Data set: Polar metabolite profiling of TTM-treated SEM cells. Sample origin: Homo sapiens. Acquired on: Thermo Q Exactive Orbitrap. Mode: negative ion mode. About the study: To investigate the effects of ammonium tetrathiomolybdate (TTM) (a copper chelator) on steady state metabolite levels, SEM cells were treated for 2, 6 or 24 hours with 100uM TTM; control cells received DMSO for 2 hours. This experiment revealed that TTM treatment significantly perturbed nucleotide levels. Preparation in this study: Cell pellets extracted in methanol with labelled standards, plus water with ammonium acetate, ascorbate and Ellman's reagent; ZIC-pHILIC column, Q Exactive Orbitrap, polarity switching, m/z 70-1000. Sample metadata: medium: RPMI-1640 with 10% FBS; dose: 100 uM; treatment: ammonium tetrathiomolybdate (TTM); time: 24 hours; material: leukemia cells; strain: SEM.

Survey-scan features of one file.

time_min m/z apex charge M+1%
6.23 98.743 4.1e6 - -
6.31 394.986 7.4e6 - -
6.33 75.009 3.8e6 - -
6.42 111.008 3.6e6 - -
6.44 138.986 1.6e7 - -
6.44 128.035 1.2e7 - -
6.50 75.009 9.6e6 - -
6.52 163.024 1.1e7 1 6
6.54 335.043 4.5e6 - -
6.56 128.035 2.1e7 1 6
6.56 287.040 4.1e6 1 16
6.58 173.009 8.9e7 1 6
6.60 364.990 1.6e8 1 15
6.60 89.024 3.0e7 - -
6.60 263.040 1.5e7 1 11
6.60 119.035 1.4e7 - -
6.60 111.008 7.9e6 1 6
6.60 321.000 5.7e6 1 14
6.60 291.052 4.6e6 - -
6.61 152.035 1.3e7 1 10
6.61 273.999 1.1e7 1 15
6.61 258.061 5.1e6 1 13
6.61 317.051 4.3e6 1 18
6.61 201.040 4.1e6 - -
6.61 321.063 3.9e6 1 14
6.61 147.030 3.7e6 - -
6.63 193.035 9.7e6 1 8
6.63 177.040 4.4e6 - -
6.65 275.040 4.7e6 1 9
6.67 89.024 6.3e7 1 3
6.67 335.061 5.5e7 1 14
6.69 199.024 2.2e7 1 9
6.69 207.051 8.2e6 1 10
6.71 265.056 5.0e6 1 12
6.71 217.035 4.7e6 1 9
6.73 293.051 5.1e7 1 12
6.73 173.026 4.9e6 - -
6.73 247.026 3.5e6 1 8
6.79 159.010 6.5e7 1 5
6.79 158.014 1.6e7 1 7
6.79 331.011 9.1e6 1 13
6.79 245.010 4.9e6 - -
6.81 75.009 1.3e8 1 3
6.81 99.009 2.1e7 1 4
6.81 362.053 3.9e6 - -
6.83 75.009 1.2e8 1 3
6.87 192.051 2.8e7 1 7
6.96 359.061 3.8e6 1 15
6.98 191.019 9.2e6 1 6
6.98 323.061 7.1e6 1 11
6.98 261.061 4.9e6 1 10
6.98 233.030 4.5e6 1 10
7.00 173.009 1.5e7 - -
7.00 129.019 5.5e6 1 6
7.00 171.041 4.5e6 1 8
7.02 75.009 2.8e7 - -
7.08 173.009 1.7e7 - -
7.08 114.056 1.1e7 1 5
7.08 231.050 5.1e6 - -
7.08 307.047 3.7e6 1 9
7.10 94.980 8.2e6 - -
7.14 105.019 2.7e7 - -
7.14 333.018 8.6e6 1 14
7.14 289.028 3.5e6 1 14
7.21 189.021 2.8e7 1 7
7.21 188.024 6.6e6 - -
7.23 114.056 5.6e6 - -
7.25 75.009 2.5e7 - -
7.25 105.014 4.8e6 - -
7.29 105.015 8.2e6 - -
7.33 341.018 4.7e7 1 11
7.33 75.009 2.3e7 - -
7.33 119.035 7.9e6 - -
7.33 254.005 4.1e6 - -
7.35 105.019 1.6e9 1 4
7.35 211.045 3.6e6 - -
7.37 234.991 1.8e7 1 5
7.39 219.031 5.8e8 1 6
7.39 253.001 7.2e7 - -
7.39 257.981 5.6e7 1 11
7.39 306.985 3.4e7 1 12
7.39 138.986 9.4e6 - -
7.39 169.991 4.3e6 - -
7.39 229.986 4.1e6 - -
7.42 105.023 9.0e6 - -
7.44 330.979 6.2e6 - -
7.46 218.035 1.4e8 1 1
7.46 165.040 1.1e7 1 7
7.46 219.020 4.1e6 - -
7.54 306.063 8.2e6 - -
7.56 257.981 2.4e7 1 14
7.56 192.051 1.7e7 1 7
7.56 94.980 9.3e6 - -
7.56 215.019 5.0e6 1 13
7.56 152.989 4.6e6 - -
7.56 350.975 4.5e6 - -
7.56 138.986 3.9e6 - -
7.56 105.023 3.5e6 - -
7.58 403.060 5.0e6 1 21
7.60 127.003 1.0e7 - -
7.60 170.993 8.5e6 1 7
7.60 275.021 3.9e6 - -
7.62 304.048 9.3e6 1 27
7.62 381.078 4.2e6 1 17
7.63 190.035 6.2e7 - -
7.63 106.023 1.3e7 - -
7.63 305.068 4.7e6 - -
7.69 130.014 5.2e7 - -
7.69 131.035 5.5e6 - -
7.71 191.039 4.3e6 - -
7.71 334.058 3.9e6 - -
7.73 163.024 3.6e7 - -
7.73 283.012 7.0e6 1 6
7.75 88.004 1.5e7 - -
7.77 249.042 1.5e8 1 7
7.77 248.045 3.9e7 - -
7.77 336.074 5.9e6 - -
7.79 201.040 1.3e7 1 11
7.79 402.991 9.2e6 1 16
7.79 229.958 5.7e6 1 10
7.79 366.085 4.5e6 - -
7.79 291.071 4.4e6 - -
7.81 222.061 2.2e7 1 8
7.81 394.079 4.4e6 1 19
7.83 136.033 1.5e7 - -
7.87 277.037 6.4e7 1 9
7.87 276.040 1.6e7 - -
7.90 335.042 1.9e8 1 11
7.90 334.046 4.6e7 - -
7.90 373.069 5.3e6 1 15
7.90 219.050 3.6e6 - -
7.90 311.007 3.6e6 - -
7.92 165.040 2.2e8 1 9
7.92 164.028 2.8e7 - -
7.92 365.083 1.5e7 - -
7.92 369.013 7.4e6 1 14
7.96 201.051 8.4e7 1 8
7.96 337.058 6.9e7 1 12
7.96 336.061 1.8e7 - -
7.96 349.038 4.8e6 - -
7.98 307.047 1.8e8 1 10
7.98 306.051 4.5e7 - -
7.98 327.056 3.0e7 1 13
7.98 263.057 5.4e6 - -
8.00 163.025 8.2e8 1 6
8.00 103.003 1.8e8 1 4
8.00 339.073 2.8e7 1 14
8.00 341.018 1.4e7 1 13
8.00 338.077 6.0e6 - -
8.02 75.009 2.4e7 - -
8.02 329.072 2.3e7 1 13
8.02 367.099 3.7e6 - -
8.04 309.063 1.6e8 1 9
8.04 308.066 4.4e7 - -
8.04 331.088 7.3e6 - -
8.04 323.007 7.0e6 - -
8.04 101.024 4.4e6 - -
8.06 165.040 9.4e8 1 5
8.06 117.019 1.5e7 - -
8.06 147.030 8.5e6 - -
8.06 343.033 7.8e6 1 13
8.06 71.014 3.7e6 - -
8.08 135.023 1.3e7 - -
8.08 459.044 7.9e6 1 19
8.08 245.043 6.0e6 - -
8.08 135.038 6.0e6 - -
8.08 301.077 5.0e6 - -
8.08 325.023 3.8e6 - -
8.10 313.023 5.7e7 1 10
8.10 295.012 2.0e7 1 7
8.10 299.061 1.7e7 1 12
8.10 431.049 1.6e7 1 19
8.10 279.036 5.5e6 - -
8.10 391.000 5.4e6 - -
8.11 135.030 4.0e9 1 0
8.11 136.033 2.0e8 1 2
8.11 271.066 4.2e7 1 9
8.11 117.019 1.5e7 - -
8.11 89.024 1.3e7 - -
8.15 279.052 8.5e8 1 9
8.15 278.056 2.1e8 - -
8.17 134.988 4.3e6 - -
8.17 135.073 4.0e6 - -
8.19 135.025 2.0e7 - -
8.19 129.019 1.7e7 - -
8.29 321.082 6.1e6 1 13
8.31 191.019 7.4e7 1 8
8.31 129.019 7.1e7 1 5
8.31 357.067 3.9e6 - -
8.32 383.046 2.3e7 1 14
8.32 135.025 1.2e7 - -
8.32 355.051 7.5e6 - -
8.34 134.895 3.9e6 - -
8.36 335.042 6.6e7 1 12
8.36 334.046 1.6e7 - -
8.36 363.037 8.7e6 1 15
8.36 391.032 6.2e6 1 15
8.36 85.029 4.2e6 - -
8.38 96.970 2.2e7 - -
8.38 98.967 8.3e6 - -
8.38 182.045 4.0e6 - -
8.44 197.808 2.3e7 - -
8.44 306.985 2.2e7 1 13
8.44 195.810 1.8e7 - -
8.44 199.805 1.0e7 - -
8.44 162.839 1.0e7 - -
8.44 160.842 1.0e7 - -
8.44 257.981 7.6e6 - -
8.44 319.067 4.6e6 - -
8.46 231.050 1.5e7 1 13
8.54 163.025 8.8e7 - -
8.54 305.051 5.9e6 - -
8.57 237.061 9.5e6 - -
8.61 309.063 1.8e8 1 10
8.61 308.066 4.3e7 - -
8.61 336.062 8.1e6 - -
8.61 364.056 4.2e6 - -
8.63 394.965 3.9e8 1 15
8.63 306.985 4.2e7 1 12
8.63 337.058 3.3e7 1 10
8.63 257.981 2.0e7 - -
8.63 365.053 1.8e7 1 11
8.63 165.032 6.9e6 - -
8.63 426.936 5.0e6 - -
8.63 329.072 4.6e6 1 10
8.63 259.984 4.4e6 - -
8.63 343.033 3.9e6 1 14
8.63 169.991 3.8e6 - -
8.63 357.067 3.7e6 - -
8.67 147.030 5.8e6 - -
8.67 353.070 4.7e6 1 12
8.69 165.040 1.3e9 1 6
8.69 339.073 4.8e8 1 11
8.69 338.077 1.2e8 - -
8.69 371.019 3.1e7 1 13
8.69 193.035 1.0e7 1 7
8.69 373.044 6.1e6 1 10
8.69 355.033 4.0e6 1 12
8.69 367.068 3.7e6 - -
8.71 196.025 2.1e7 1 8
8.71 331.087 1.9e7 1 13
8.71 309.915 1.1e7 1 6
8.73 75.009 4.8e6 - -
8.73 166.998 4.1e6 - -
8.80 94.980 9.3e6 - -
8.80 165.048 5.3e6 - -
8.84 331.071 2.5e7 1 13
8.86 115.003 6.5e6 - -
8.86 321.082 3.9e6 1 17
8.92 294.054 4.4e6 - -
9.02 467.084 7.0e6 1 19
9.04 293.051 3.8e7 - -
9.04 217.046 1.6e7 1 7
9.05 124.007 1.6e7 1 2
9.05 145.062 1.2e7 1 5
9.05 217.035 1.0e7 1 9
9.09 349.077 5.8e7 1 15
9.13 235.045 5.0e6 - -
9.15 394.964 2.4e8 1 16
9.15 279.052 2.8e7 1 8
9.15 306.985 2.6e7 1 12
9.15 307.047 1.3e7 - -
9.15 257.981 1.2e7 - -
9.15 278.056 6.3e6 - -
9.15 249.042 4.4e6 - -
9.15 277.037 4.2e6 1 8
9.21 409.098 3.5e7 1 16
9.21 323.061 9.1e6 1 13
9.21 200.056 4.5e6 1 9
9.25 94.980 1.7e7 - -
9.25 133.014 4.5e6 - -
9.27 245.030 5.4e6 1 10
9.27 161.045 4.0e6 1 8
9.31 379.088 7.5e7 1 16
9.34 135.030 8.3e7 - -
9.34 279.052 3.5e7 - -
9.34 309.063 3.1e7 1 9
9.34 395.968 2.9e7 - -
9.34 306.985 2.0e7 1 13
9.34 257.981 1.1e7 - -
9.34 278.056 8.9e6 - -
9.34 308.067 7.2e6 - -
9.34 249.042 6.7e6 - -
9.46 255.014 1.1e7 1 11
9.46 177.040 6.6e6 1 7
9.46 211.024 4.8e6 1 11
9.46 351.093 3.8e6 1 17
9.48 305.051 8.7e6 - -
9.48 277.056 7.4e6 - -
9.48 226.035 4.7e6 1 11
9.48 244.046 4.7e6 1 12
9.48 304.067 4.4e6 1 12
9.48 199.024 4.0e6 1 10
9.52 146.046 6.1e7 1 6
9.52 326.051 3.8e6 1 16
9.52 347.062 3.5e6 1 17
9.54 203.019 1.1e7 - -
9.54 128.035 9.1e6 1 7
9.59 275.040 1.6e7 1 11
9.59 207.051 1.0e7 - -
9.59 197.009 5.4e6 1 11
9.61 174.040 2.4e7 1 7
9.61 247.045 1.3e7 1 11
9.61 319.067 5.0e6 - -
9.65 134.046 1.0e7 1 5
9.65 229.035 5.4e6 1 10
9.69 333.046 2.0e7 1 13
9.71 201.040 4.3e7 1 8
9.71 265.056 1.2e7 - -
9.73 75.009 3.5e7 - -
9.73 153.996 2.6e7 1 6
9.77 304.060 1.6e7 1 12
9.77 506.057 6.7e6 1 18
9.79 503.054 5.6e7 1 20
9.79 212.020 1.4e7 1 10
9.79 147.030 1.3e7 - -
9.79 335.042 5.6e6 1 10
9.79 391.032 4.2e6 1 13
9.79 289.056 4.1e6 1 11
9.79 365.053 4.0e6 1 12
9.81 164.056 2.4e7 - -
9.82 75.009 7.3e7 1 2
9.82 191.019 4.5e7 1 7
9.82 171.006 5.1e6 - -
9.90 164.056 4.0e7 - -
9.90 135.030 1.6e7 - -
9.90 141.019 5.2e6 1 7
9.90 364.069 5.1e6 - -
9.94 274.056 2.6e7 1 11
9.94 163.025 1.7e7 - -
9.94 277.943 1.0e7 1 7
9.94 187.024 8.4e6 1 9
9.94 304.067 4.9e6 1 12
9.94 221.030 4.8e6 1 8
9.94 223.045 3.7e6 - -
9.94 125.024 3.6e6 - -
10.00 133.014 3.9e6 - -
10.02 164.056 5.5e7 1 6
10.02 606.074 5.5e6 1 23
10.02 291.035 5.4e6 - -
10.02 320.062 5.1e6 - -
10.02 264.072 3.6e6 - -
10.07 261.061 1.7e7 1 10
10.07 117.019 1.5e7 1 4
10.07 89.024 7.4e6 - -
10.07 129.019 4.1e6 - -
10.09 163.025 8.0e7 - -
10.09 182.009 4.6e6 - -
10.11 135.030 1.5e7 - -
10.11 439.109 3.7e6 - -
10.17 231.050 5.0e7 1 10
10.17 147.030 1.6e7 1 5
10.19 157.014 6.5e6 1 6
10.19 335.061 5.9e6 1 12
10.21 173.009 3.7e6 - -
10.27 145.014 8.2e6 1 6
10.27 281.051 7.2e6 1 10
10.27 177.040 3.8e6 1 8
10.29 75.009 3.0e7 1 2
10.29 325.077 1.5e7 1 12
10.33 207.014 7.2e7 1 7
10.33 75.009 3.1e7 1 2
10.33 415.036 2.4e7 1 14
10.33 164.028 4.8e6 1 20
10.34 423.022 2.1e7 1 14
10.34 422.025 5.7e6 - -
10.42 171.030 1.4e7 1 7
10.42 242.030 8.2e6 1 8
10.42 215.019 6.2e6 1 11
10.42 205.035 6.2e6 - -
10.44 105.019 2.6e7 - -
10.48 307.066 4.9e6 1 12
10.50 103.003 1.6e7 1 3
10.54 187.024 7.3e6 1 7
10.56 153.996 1.4e7 - -
10.56 321.027 9.0e6 1 10
10.56 115.003 8.5e6 - -
10.56 351.037 6.8e6 1 13
10.56 175.024 5.3e6 1 6
10.60 234.061 4.8e6 1 11
10.62 105.019 1.3e8 1 3
10.62 363.001 8.0e7 1 12
10.62 362.005 2.1e7 - -
10.63 133.014 1.2e8 1 4
10.63 163.025 6.2e7 - -
10.63 177.004 2.2e7 1 6
10.63 319.011 1.5e7 1 9
10.63 115.003 1.3e7 1 4
10.63 349.022 1.1e7 1 12
10.63 193.035 6.6e6 1 8
10.63 355.015 4.1e6 - -
10.63 318.015 3.8e6 - -
10.69 192.051 1.2e7 1 7
10.69 422.038 4.3e6 - -
10.71 179.056 1.7e7 1 6
10.71 170.993 9.4e6 - -
10.71 236.041 4.0e6 1 9
10.77 505.987 8.4e6 1 12
10.77 393.067 7.1e6 1 16
10.77 321.046 3.9e6 1 14
